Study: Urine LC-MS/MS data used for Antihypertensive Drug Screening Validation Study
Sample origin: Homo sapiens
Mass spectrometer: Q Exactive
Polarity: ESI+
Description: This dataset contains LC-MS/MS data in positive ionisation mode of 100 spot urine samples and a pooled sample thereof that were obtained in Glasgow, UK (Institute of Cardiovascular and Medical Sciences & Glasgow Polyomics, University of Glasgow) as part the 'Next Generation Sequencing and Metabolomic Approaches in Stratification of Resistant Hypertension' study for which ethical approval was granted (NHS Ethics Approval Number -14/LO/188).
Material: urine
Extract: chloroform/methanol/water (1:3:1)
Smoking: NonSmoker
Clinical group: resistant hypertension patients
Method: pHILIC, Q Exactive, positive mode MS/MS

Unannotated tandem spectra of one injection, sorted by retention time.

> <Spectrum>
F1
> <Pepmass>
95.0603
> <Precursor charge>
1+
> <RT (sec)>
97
Product m/z & Intensity \\
53.998 & 999 \\
54.034 & 729 \\
67.029 & 33 \\
68.050 & 37 \\
95.060 & 402 \\

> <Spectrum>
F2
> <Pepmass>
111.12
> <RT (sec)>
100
Product m/z & Intensity \\
53.002 & 193 \\
55.055 & 349 \\
69.070 & 999 \\
83.060 & 125 \\

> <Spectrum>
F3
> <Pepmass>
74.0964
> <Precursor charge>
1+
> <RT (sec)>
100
Product m/z & Intensity \\
50.448 & 18 \\
56.270 & 17 \\
57.045 & 579 \\
57.070 & 27 \\
57.351 & 18 \\
57.423 & 17 \\
74.096 & 999 \\

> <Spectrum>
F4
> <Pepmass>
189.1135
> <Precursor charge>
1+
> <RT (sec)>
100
Product m/z & Intensity \\
50.037 & 27 \\
62.982 & 171 \\
64.927 & 47 \\
66.034 & 407 \\
107.060 & 999 \\
148.087 & 308 \\
189.113 & 675 \\

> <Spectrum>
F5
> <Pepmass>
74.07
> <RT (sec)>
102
Product m/z & Intensity \\
57.045 & 999 \\
57.070 & 55 \\
57.806 & 29 \\
74.071 & 346 \\

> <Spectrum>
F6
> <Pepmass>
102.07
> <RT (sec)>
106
Product m/z & Intensity \\
57.045 & 125 \\
58.065 & 51 \\
61.040 & 999 \\
74.096 & 50 \\

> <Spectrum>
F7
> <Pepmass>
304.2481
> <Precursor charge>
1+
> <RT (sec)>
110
Product m/z & Intensity \\
53.003 & 65 \\
55.055 & 115 \\
69.070 & 804 \\
71.049 & 24 \\
83.085 & 29 \\
111.116 & 999 \\
199.168 & 141 \\

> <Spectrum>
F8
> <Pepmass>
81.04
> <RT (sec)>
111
Product m/z & Intensity \\
53.998 & 373 \\
54.034 & 999 \\
65.948 & 20 \\

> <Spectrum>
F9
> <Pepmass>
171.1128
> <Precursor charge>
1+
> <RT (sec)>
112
Product m/z & Intensity \\
55.054 & 33 \\
57.057 & 75 \\
72.045 & 209 \\
83.086 & 30 \\
84.081 & 80 \\
89.071 & 78 \\
108.080 & 80 \\
112.076 & 33 \\
125.108 & 999 \\
171.113 & 746 \\

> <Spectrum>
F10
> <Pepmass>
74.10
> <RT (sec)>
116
Product m/z & Intensity \\
52.556 & 16 \\
57.045 & 565 \\
60.455 & 18 \\
74.096 & 999 \\

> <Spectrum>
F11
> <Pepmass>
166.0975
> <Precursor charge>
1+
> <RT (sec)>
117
Product m/z & Intensity \\
73.065 & 43 \\
83.061 & 155 \\
120.033 & 22 \\
120.081 & 21 \\
124.087 & 999 \\
125.070 & 31 \\
149.071 & 22 \\
166.097 & 144 \\

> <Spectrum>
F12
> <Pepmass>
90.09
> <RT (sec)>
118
Product m/z & Intensity \\
56.050 & 22 \\
70.065 & 105 \\
72.081 & 999 \\
90.091 & 556 \\

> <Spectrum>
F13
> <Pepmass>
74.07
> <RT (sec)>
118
Product m/z & Intensity \\
50.733 & 30 \\
54.610 & 27 \\
55.728 & 27 \\
57.045 & 999 \\
57.439 & 30 \\
66.566 & 33 \\
70.258 & 38 \\
74.071 & 376 \\

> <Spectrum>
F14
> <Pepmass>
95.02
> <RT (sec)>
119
Product m/z & Intensity \\
53.998 & 999 \\
54.034 & 752 \\
68.050 & 30 \\

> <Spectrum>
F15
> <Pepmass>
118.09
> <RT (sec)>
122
Product m/z & Intensity \\
52.066 & 106 \\
58.066 & 999 \\
59.073 & 593 \\

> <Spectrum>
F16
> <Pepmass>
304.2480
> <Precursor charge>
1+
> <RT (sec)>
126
Product m/z & Intensity \\
53.003 & 65 \\
55.055 & 124 \\
69.070 & 748 \\
83.086 & 25 \\
111.116 & 999 \\
199.169 & 129 \\

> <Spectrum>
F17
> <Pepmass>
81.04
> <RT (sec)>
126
Product m/z & Intensity \\
53.998 & 314 \\
54.034 & 999 \\

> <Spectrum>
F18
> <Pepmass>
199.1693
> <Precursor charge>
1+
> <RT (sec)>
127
Product m/z & Intensity \\
53.003 & 117 \\
55.055 & 109 \\
69.070 & 999 \\
71.049 & 29 \\
74.096 & 35 \\
111.116 & 666 \\
158.155 & 106 \\

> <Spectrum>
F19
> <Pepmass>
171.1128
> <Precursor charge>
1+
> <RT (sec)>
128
Product m/z & Intensity \\
55.054 & 98 \\
57.057 & 105 \\
58.065 & 23 \\
72.044 & 156 \\
84.080 & 66 \\
89.071 & 86 \\
108.080 & 82 \\
125.108 & 999 \\
154.087 & 23 \\
171.113 & 807 \\

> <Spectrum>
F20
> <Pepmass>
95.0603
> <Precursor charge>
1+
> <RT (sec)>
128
Product m/z & Intensity \\
53.998 & 979 \\
54.034 & 999 \\
67.029 & 22 \\
68.050 & 85 \\
95.060 & 265 \\

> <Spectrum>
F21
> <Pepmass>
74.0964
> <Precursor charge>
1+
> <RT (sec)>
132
Product m/z & Intensity \\
57.045 & 403 \\
59.168 & 16 \\
74.096 & 999 \\

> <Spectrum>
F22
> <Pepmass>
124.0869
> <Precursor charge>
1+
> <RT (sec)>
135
Product m/z & Intensity \\
55.640 & 25 \\
67.783 & 25 \\
83.061 & 195 \\
88.275 & 26 \\
124.086 & 999 \\

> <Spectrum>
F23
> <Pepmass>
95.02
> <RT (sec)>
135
Product m/z & Intensity \\
53.998 & 999 \\
54.034 & 844 \\
67.029 & 33 \\
68.050 & 34 \\

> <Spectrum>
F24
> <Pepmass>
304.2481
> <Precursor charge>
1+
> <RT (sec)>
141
Product m/z & Intensity \\
53.003 & 49 \\
55.055 & 125 \\
69.070 & 780 \\
83.086 & 29 \\
111.116 & 999 \\
199.168 & 149 \\

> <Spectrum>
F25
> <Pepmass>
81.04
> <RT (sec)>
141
Product m/z & Intensity \\
53.998 & 477 \\
54.034 & 999 \\

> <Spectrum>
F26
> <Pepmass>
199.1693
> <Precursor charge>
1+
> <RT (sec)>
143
Product m/z & Intensity \\
53.003 & 117 \\
55.054 & 152 \\
57.070 & 24 \\
67.054 & 21 \\
69.070 & 999 \\
71.049 & 30 \\
83.085 & 23 \\
111.116 & 689 \\
158.155 & 44 \\

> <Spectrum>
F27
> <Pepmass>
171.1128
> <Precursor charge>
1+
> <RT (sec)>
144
Product m/z & Intensity \\
55.054 & 83 \\
57.057 & 102 \\
72.045 & 170 \\
83.085 & 32 \\
84.081 & 87 \\
89.071 & 92 \\
108.080 & 86 \\
125.108 & 999 \\
154.087 & 31 \\
171.113 & 790 \\

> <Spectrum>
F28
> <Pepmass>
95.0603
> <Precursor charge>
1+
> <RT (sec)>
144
Product m/z & Intensity \\
53.998 & 999 \\
54.034 & 849 \\
68.050 & 31 \\
95.060 & 266 \\

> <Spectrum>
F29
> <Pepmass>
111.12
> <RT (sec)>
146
Product m/z & Intensity \\
53.003 & 79 \\
55.054 & 195 \\
69.070 & 999 \\
83.061 & 154 \\

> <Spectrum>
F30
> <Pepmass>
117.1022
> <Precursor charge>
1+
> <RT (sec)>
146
Product m/z & Intensity \\
72.045 & 659 \\
74.096 & 999 \\
100.075 & 560 \\
117.103 & 317 \\

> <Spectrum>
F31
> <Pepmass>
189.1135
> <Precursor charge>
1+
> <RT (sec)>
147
Product m/z & Intensity \\
62.982 & 174 \\
64.927 & 87 \\
66.034 & 407 \\
107.060 & 999 \\
142.885 & 43 \\
148.087 & 399 \\
189.113 & 722 \\

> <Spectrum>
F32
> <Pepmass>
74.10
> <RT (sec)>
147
Product m/z & Intensity \\
51.546 & 15 \\
57.045 & 497 \\
57.070 & 29 \\
59.463 & 18 \\
67.269 & 17 \\
67.958 & 19 \\
74.096 & 999 \\

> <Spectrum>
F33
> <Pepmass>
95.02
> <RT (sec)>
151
Product m/z & Intensity \\
53.998 & 999 \\
54.034 & 849 \\
68.050 & 27 \\

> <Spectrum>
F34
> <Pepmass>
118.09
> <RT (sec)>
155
Product m/z & Intensity \\
58.066 & 999 \\
59.073 & 226 \\
79.001 & 94 \\

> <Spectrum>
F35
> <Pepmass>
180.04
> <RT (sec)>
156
Product m/z & Intensity \\
53.039 & 30 \\
56.965 & 999 \\
78.013 & 30 \\
97.992 & 65 \\
105.033 & 235 \\
116.002 & 132 \\
142.067 & 32 \\

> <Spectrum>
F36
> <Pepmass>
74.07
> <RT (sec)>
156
Product m/z & Intensity \\
57.045 & 999 \\
63.497 & 37 \\
74.072 & 323 \\

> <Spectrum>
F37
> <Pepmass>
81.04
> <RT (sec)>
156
Product m/z & Intensity \\
53.998 & 372 \\
54.034 & 999 \\
67.882 & 23 \\

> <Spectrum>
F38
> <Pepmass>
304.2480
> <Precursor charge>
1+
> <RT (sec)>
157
Product m/z & Intensity \\
53.003 & 63 \\
55.055 & 120 \\
69.070 & 777 \\
71.049 & 21 \\
83.086 & 24 \\
91.054 & 30 \\
111.116 & 999 \\
199.168 & 135 \\

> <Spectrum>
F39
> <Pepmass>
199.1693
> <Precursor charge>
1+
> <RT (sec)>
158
Product m/z & Intensity \\
53.003 & 109 \\
55.055 & 196 \\
69.070 & 999 \\
83.085 & 21 \\
111.116 & 632 \\
158.155 & 102 \\

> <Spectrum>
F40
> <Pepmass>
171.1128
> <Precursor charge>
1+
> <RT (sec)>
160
Product m/z & Intensity \\
55.055 & 97 \\
57.058 & 116 \\
72.045 & 195 \\
84.081 & 84 \\
89.071 & 90 \\
108.080 & 90 \\
112.076 & 27 \\
125.107 & 999 \\
154.087 & 25 \\
171.113 & 741 \\

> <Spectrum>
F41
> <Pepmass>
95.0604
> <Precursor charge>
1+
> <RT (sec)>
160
Product m/z & Intensity \\
53.998 & 999 \\
54.034 & 800 \\
67.029 & 32 \\
68.050 & 37 \\
95.060 & 250 \\

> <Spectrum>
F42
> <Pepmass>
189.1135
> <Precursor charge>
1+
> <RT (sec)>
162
Product m/z & Intensity \\
54.979 & 29 \\
62.982 & 230 \\
64.927 & 43 \\
66.034 & 513 \\
107.060 & 999 \\
118.097 & 29 \\
123.965 & 39 \\
148.087 & 432 \\
189.113 & 805 \\

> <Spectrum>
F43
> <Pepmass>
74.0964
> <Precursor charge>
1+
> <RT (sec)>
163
Product m/z & Intensity \\
57.045 & 599 \\
57.146 & 18 \\
58.298 & 19 \\
61.476 & 20 \\
74.096 & 999 \\

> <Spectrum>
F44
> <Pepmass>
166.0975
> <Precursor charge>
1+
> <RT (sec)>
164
Product m/z & Intensity \\
73.065 & 31 \\
83.061 & 138 \\
124.086 & 999 \\
125.072 & 39 \\
149.071 & 27 \\
166.097 & 116 \\

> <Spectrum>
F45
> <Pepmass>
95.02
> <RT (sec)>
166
Product m/z & Intensity \\
53.998 & 999 \\
54.034 & 844 \\
67.029 & 23 \\
68.050 & 35 \\

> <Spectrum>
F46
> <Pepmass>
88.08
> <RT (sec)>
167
Product m/z & Intensity \\
59.351 & 18 \\
60.093 & 18 \\
62.617 & 17 \\
70.065 & 323 \\
86.363 & 18 \\
88.076 & 999 \\

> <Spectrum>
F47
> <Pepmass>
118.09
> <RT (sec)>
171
Product m/z & Intensity \\
58.066 & 999 \\
59.073 & 265 \\
110.079 & 108 \\

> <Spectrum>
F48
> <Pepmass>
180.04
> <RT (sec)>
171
Product m/z & Intensity \\
53.039 & 30 \\
56.965 & 999 \\
91.876 & 27 \\
97.991 & 111 \\
105.033 & 121 \\
116.002 & 132 \\
135.033 & 25 \\
137.963 & 34 \\
152.064 & 42 \\

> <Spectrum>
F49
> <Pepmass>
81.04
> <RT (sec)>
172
Product m/z & Intensity \\
53.998 & 362 \\
54.034 & 999 \\

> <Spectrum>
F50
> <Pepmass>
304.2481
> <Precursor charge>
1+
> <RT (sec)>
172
Product m/z & Intensity \\
53.003 & 82 \\
55.055 & 157 \\
69.070 & 930 \\
71.049 & 20 \\
83.086 & 36 \\
91.054 & 27 \\
111.116 & 999 \\
199.169 & 138 \\

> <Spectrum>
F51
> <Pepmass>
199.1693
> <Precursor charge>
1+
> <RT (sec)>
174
Product m/z & Intensity \\
53.003 & 90 \\
55.055 & 168 \\
57.070 & 21 \\
69.070 & 999 \\
74.096 & 20 \\
83.085 & 35 \\
111.116 & 704 \\
158.155 & 84 \\

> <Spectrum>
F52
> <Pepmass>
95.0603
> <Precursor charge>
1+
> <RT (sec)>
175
Product m/z & Intensity \\
53.998 & 999 \\
54.034 & 755 \\
67.029 & 20 \\
95.060 & 220 \\

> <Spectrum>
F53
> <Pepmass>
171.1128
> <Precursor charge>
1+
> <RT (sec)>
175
Product m/z & Intensity \\
55.054 & 37 \\
57.057 & 98 \\
72.045 & 186 \\
83.085 & 33 \\
84.080 & 85 \\
89.071 & 104 \\
108.080 & 36 \\
112.076 & 37 \\
125.108 & 999 \\
171.114 & 848 \\

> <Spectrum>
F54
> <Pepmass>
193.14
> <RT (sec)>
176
Product m/z & Intensity \\
57.034 & 38 \\
59.049 & 999 \\
111.118 & 80 \\
114.066 & 47 \\
117.092 & 32 \\
121.967 & 415 \\
123.965 & 170 \\
128.954 & 41 \\
144.983 & 176 \\
146.980 & 103 \\

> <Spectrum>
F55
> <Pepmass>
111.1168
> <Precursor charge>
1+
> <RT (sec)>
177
Product m/z & Intensity \\
53.003 & 155 \\
55.055 & 249 \\
69.070 & 999 \\
83.061 & 60 \\

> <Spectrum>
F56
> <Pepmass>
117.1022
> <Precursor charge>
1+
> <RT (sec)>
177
Product m/z & Intensity \\
72.045 & 674 \\
74.097 & 999 \\
90.905 & 70 \\
100.075 & 600 \\
117.103 & 296 \\

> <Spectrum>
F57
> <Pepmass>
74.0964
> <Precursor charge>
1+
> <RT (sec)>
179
Product m/z & Intensity \\
57.045 & 496 \\
57.070 & 25 \\
61.947 & 17 \\
74.097 & 999 \\

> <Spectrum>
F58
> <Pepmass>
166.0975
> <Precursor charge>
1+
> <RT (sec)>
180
Product m/z & Intensity \\
83.060 & 132 \\
87.869 & 20 \\
107.060 & 26 \\
124.087 & 999 \\
149.071 & 33 \\
166.097 & 190 \\

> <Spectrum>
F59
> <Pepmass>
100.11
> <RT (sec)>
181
Product m/z & Intensity \\
55.054 & 905 \\
62.293 & 120 \\
63.702 & 118 \\
83.085 & 999 \\
83.313 & 139 \\

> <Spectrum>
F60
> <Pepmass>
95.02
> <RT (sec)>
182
Product m/z & Intensity \\
53.998 & 999 \\
54.034 & 781 \\
67.029 & 27 \\
68.050 & 21 \\
